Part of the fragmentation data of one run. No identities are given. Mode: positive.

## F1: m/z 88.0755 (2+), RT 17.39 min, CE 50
<peaks>
41.201 : 10
43.018 : 21
44.516 : 9
46.816 : 8
48.433 : 9
70.065 : 55
73.184 : 9
88.076 : 100
</peaks>

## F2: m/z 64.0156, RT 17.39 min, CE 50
<peaks>
44.314 : 92
48.173 : 96
50.015 : 99
53.688 : 86
58.968 : 95
61.090 : 100
</peaks>

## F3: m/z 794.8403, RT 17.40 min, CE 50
<peaks>
1001.876 : 88
1092.175 : 100
1302.933 : 84
2174.990 : 86
2916.062 : 96
</peaks>

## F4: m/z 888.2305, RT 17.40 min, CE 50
<peaks>
110.072 : 100
120.081 : 23
124.615 : 21
147.309 : 24
174.406 : 26
183.944 : 25
228.422 : 29
334.630 : 24
</peaks>

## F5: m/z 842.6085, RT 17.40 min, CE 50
<peaks>
654.360 : 100
767.452 : 71
</peaks>

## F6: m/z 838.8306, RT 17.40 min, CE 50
<peaks>
110.072 : 100
120.081 : 68
129.103 : 31
135.014 : 30
136.076 : 27
271.193 : 32
546.666 : 30
</peaks>

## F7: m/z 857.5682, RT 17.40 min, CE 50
<peaks>
726.426 : 92
854.018 : 100
</peaks>

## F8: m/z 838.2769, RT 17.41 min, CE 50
<peaks>
110.071 : 100
120.081 : 64
122.069 : 42
368.253 : 46
</peaks>

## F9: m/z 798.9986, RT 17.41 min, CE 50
<peaks>
682.011 : 87
695.215 : 97
720.368 : 91
749.438 : 100
</peaks>

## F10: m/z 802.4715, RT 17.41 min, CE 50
<peaks>
415.402 : 100
605.721 : 96
</peaks>

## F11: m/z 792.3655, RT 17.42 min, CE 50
<peaks>
138.934 : 86
273.143 : 83
474.243 : 100
628.551 : 88
</peaks>

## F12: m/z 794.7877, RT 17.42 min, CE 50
<peaks>
84.902 : 96
87.185 : 91
100.637 : 100
150.020 : 95
360.350 : 99
</peaks>

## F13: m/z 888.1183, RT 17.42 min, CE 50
<peaks>
100.206 : 31
110.072 : 100
129.102 : 69
216.597 : 31
234.714 : 36
</peaks>

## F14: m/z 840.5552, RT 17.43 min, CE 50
<peaks>
483.760 : 58
484.285 : 53
553.309 : 79
554.282 : 62
636.849 : 68
637.333 : 81
654.364 : 100
767.442 : 88
773.429 : 65
804.103 : 68
810.773 : 69
820.494 : 98
</peaks>

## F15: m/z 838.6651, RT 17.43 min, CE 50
<peaks>
110.071 : 100
131.042 : 27
229.160 : 30
297.094 : 30
</peaks>

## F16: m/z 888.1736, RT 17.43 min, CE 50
<peaks>
110.072 : 100
120.080 : 38
129.103 : 45
136.075 : 41
257.085 : 39
273.068 : 31
391.181 : 31
</peaks>

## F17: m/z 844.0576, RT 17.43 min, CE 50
<peaks>
654.368 : 100
</peaks>

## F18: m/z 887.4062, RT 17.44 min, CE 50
<peaks>
94.383 : 42
110.071 : 100
118.561 : 39
119.430 : 42
126.422 : 40
180.241 : 42
</peaks>

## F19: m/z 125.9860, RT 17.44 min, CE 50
<peaks>
60.044 : 53
84.960 : 63
108.044 : 100
</peaks>

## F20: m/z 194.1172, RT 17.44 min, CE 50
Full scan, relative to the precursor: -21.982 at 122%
<peaks>
58.065 : 37
107.049 : 31
135.044 : 100
194.118 : 71
</peaks>

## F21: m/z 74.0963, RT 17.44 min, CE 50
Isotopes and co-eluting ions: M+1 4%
<peaks>
46.065 : 10
74.096 : 100
</peaks>

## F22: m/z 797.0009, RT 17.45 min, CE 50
<peaks>
453.204 : 27
467.191 : 48
467.270 : 22
538.224 : 38
553.311 : 69
578.321 : 28
605.286 : 26
637.333 : 38
654.361 : 100
655.359 : 41
678.327 : 26
709.370 : 28
713.138 : 28
713.413 : 34
757.404 : 27
767.445 : 78
768.442 : 43
772.422 : 37
</peaks>

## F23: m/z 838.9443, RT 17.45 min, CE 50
<peaks>
110.071 : 100
120.081 : 40
134.001 : 22
344.662 : 25
449.112 : 27
711.865 : 26
</peaks>

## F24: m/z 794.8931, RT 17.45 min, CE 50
<peaks>
84.486 : 78
132.860 : 86
228.416 : 100
235.973 : 80
</peaks>

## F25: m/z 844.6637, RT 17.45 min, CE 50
<peaks>
594.183 : 56
767.450 : 61
840.492 : 69
844.674 : 100
</peaks>

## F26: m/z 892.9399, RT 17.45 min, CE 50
<peaks>
764.644 : 97
767.445 : 100
812.433 : 95
</peaks>

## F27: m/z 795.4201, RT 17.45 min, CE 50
<peaks>
83.772 : 75
89.619 : 65
110.072 : 100
117.223 : 78
147.385 : 72
494.746 : 72
</peaks>

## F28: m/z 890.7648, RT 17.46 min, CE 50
<peaks>
400.164 : 27
445.206 : 22
467.186 : 25
524.249 : 31
553.312 : 43
554.282 : 21
637.339 : 35
654.359 : 84
655.362 : 33
656.368 : 22
749.440 : 31
763.424 : 22
767.441 : 100
768.444 : 41
772.427 : 41
772.927 : 26
820.487 : 25
866.508 : 39
</peaks>

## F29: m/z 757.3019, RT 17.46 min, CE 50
<peaks>
498.215 : 54
558.290 : 62
568.042 : 59
654.366 : 97
749.445 : 55
755.156 : 100
</peaks>

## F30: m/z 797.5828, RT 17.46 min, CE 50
<peaks>
428.010 : 33
524.252 : 35
553.302 : 35
637.314 : 38
654.351 : 63
739.371 : 32
749.437 : 39
767.447 : 100
791.977 : 45
</peaks>

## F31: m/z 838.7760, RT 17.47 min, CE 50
<peaks>
110.071 : 100
303.236 : 40
478.435 : 33
578.924 : 32
607.192 : 32
</peaks>

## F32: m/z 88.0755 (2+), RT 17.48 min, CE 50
<peaks>
43.018 : 34
58.656 : 7
70.065 : 65
82.424 : 8
88.076 : 100
94.156 : 7
115.493 : 7
</peaks>

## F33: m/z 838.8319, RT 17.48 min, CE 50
<peaks>
110.072 : 100
120.080 : 65
129.103 : 39
246.075 : 42
309.059 : 34
487.176 : 34
</peaks>

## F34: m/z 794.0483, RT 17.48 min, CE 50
<peaks>
113.150 : 90
159.181 : 95
251.794 : 90
669.673 : 100
717.850 : 96
</peaks>

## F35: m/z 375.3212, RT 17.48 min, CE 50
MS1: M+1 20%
<peaks>
74.199 : 94
80.002 : 91
111.360 : 84
208.642 : 82
228.423 : 93
280.371 : 98
348.424 : 100
</peaks>

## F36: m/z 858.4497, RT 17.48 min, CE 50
<peaks>
110.071 : 100
120.081 : 19
129.103 : 23
370.321 : 10
378.169 : 10
</peaks>

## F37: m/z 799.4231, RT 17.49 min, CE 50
<peaks>
703.118 : 100
</peaks>

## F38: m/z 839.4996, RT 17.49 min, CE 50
<peaks>
106.391 : 44
110.071 : 100
143.789 : 50
147.481 : 41
162.269 : 46
194.743 : 62
</peaks>

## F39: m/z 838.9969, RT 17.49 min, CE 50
<peaks>
110.071 : 100
185.164 : 80
292.903 : 83
374.706 : 78
566.753 : 87
828.109 : 77
</peaks>

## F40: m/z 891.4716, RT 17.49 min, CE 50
<peaks>
483.256 : 57
637.348 : 70
654.354 : 92
767.445 : 92
866.483 : 94
887.234 : 100
</peaks>

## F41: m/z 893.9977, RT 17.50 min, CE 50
<peaks>
404.873 : 67
429.354 : 81
456.828 : 78
486.541 : 80
526.299 : 85
611.965 : 85
625.731 : 84
652.073 : 82
713.247 : 100
735.951 : 97
736.461 : 75
736.711 : 92
756.178 : 94
767.745 : 81
803.939 : 79
820.888 : 98
846.952 : 92
857.442 : 87
</peaks>

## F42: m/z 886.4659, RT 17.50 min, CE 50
<peaks>
110.071 : 100
237.260 : 48
691.583 : 46
706.396 : 50
</peaks>

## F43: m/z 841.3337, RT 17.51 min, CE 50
<peaks>
438.210 : 24
466.279 : 31
467.185 : 31
553.316 : 47
654.362 : 92
655.352 : 41
656.365 : 61
665.362 : 33
765.454 : 29
767.447 : 100
768.422 : 36
775.434 : 31
820.480 : 37
</peaks>

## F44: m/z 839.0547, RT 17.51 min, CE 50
<peaks>
110.071 : 100
153.080 : 79
228.421 : 94
517.789 : 66
</peaks>

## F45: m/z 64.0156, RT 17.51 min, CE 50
<peaks>
42.933 : 100
49.444 : 95
</peaks>

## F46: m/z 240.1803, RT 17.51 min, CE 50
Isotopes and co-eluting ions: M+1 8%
<peaks>
50.858 : 91
53.204 : 82
54.962 : 73
56.802 : 86
58.126 : 79
58.626 : 73
114.357 : 79
228.425 : 100
</peaks>

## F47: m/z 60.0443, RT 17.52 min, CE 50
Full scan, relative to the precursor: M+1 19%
<peaks>
42.034 : 2
43.018 : 38
60.044 : 100
</peaks>

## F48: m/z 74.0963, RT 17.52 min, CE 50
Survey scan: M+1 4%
<peaks>
46.065 : 11
74.096 : 100
</peaks>

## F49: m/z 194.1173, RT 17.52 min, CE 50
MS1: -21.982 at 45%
<peaks>
58.065 : 34
107.049 : 24
115.144 : 10
135.044 : 100
194.116 : 50
</peaks>

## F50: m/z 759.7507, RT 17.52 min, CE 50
<peaks>
465.543 : 90
467.199 : 84
497.618 : 100
511.278 : 91
542.761 : 89
548.618 : 82
600.173 : 83
648.737 : 82
</peaks>

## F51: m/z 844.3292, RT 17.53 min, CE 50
<peaks>
843.996 : 100
1731.767 : 98
</peaks>

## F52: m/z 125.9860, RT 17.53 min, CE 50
<peaks>
69.780 : 87
81.883 : 88
98.585 : 97
108.045 : 100
</peaks>

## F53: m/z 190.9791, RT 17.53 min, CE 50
<peaks>
52.741 : 35
105.963 : 100
110.598 : 43
</peaks>

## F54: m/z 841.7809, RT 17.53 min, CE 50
<peaks>
538.246 : 48
654.359 : 100
767.445 : 61
776.098 : 53
797.413 : 47
834.727 : 46
836.011 : 73
</peaks>

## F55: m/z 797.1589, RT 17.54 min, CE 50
<peaks>
654.361 : 89
671.348 : 84
767.462 : 100
</peaks>

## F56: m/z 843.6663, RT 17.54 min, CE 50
<peaks>
520.349 : 100
540.898 : 85
</peaks>

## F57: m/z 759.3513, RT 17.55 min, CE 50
<peaks>
84.081 : 78
86.097 : 49
110.071 : 100
120.081 : 48
</peaks>

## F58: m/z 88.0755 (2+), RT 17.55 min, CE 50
<peaks>
42.432 : 6
43.018 : 27
43.238 : 7
44.081 : 8
45.133 : 7
53.354 : 7
65.047 : 6
70.065 : 62
88.076 : 100
104.036 : 6
164.044 : 6
</peaks>

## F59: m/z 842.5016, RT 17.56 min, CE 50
<peaks>
110.071 : 100
120.081 : 31
129.103 : 32
191.903 : 15
394.799 : 14
599.682 : 16
714.802 : 14
773.340 : 15
</peaks>

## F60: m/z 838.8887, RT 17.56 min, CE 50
<peaks>
160.084 : 82
161.061 : 82
219.914 : 91
496.579 : 100
</peaks>

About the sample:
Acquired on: Thermo Orbitrap Exploris 240
Run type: pooled QC
This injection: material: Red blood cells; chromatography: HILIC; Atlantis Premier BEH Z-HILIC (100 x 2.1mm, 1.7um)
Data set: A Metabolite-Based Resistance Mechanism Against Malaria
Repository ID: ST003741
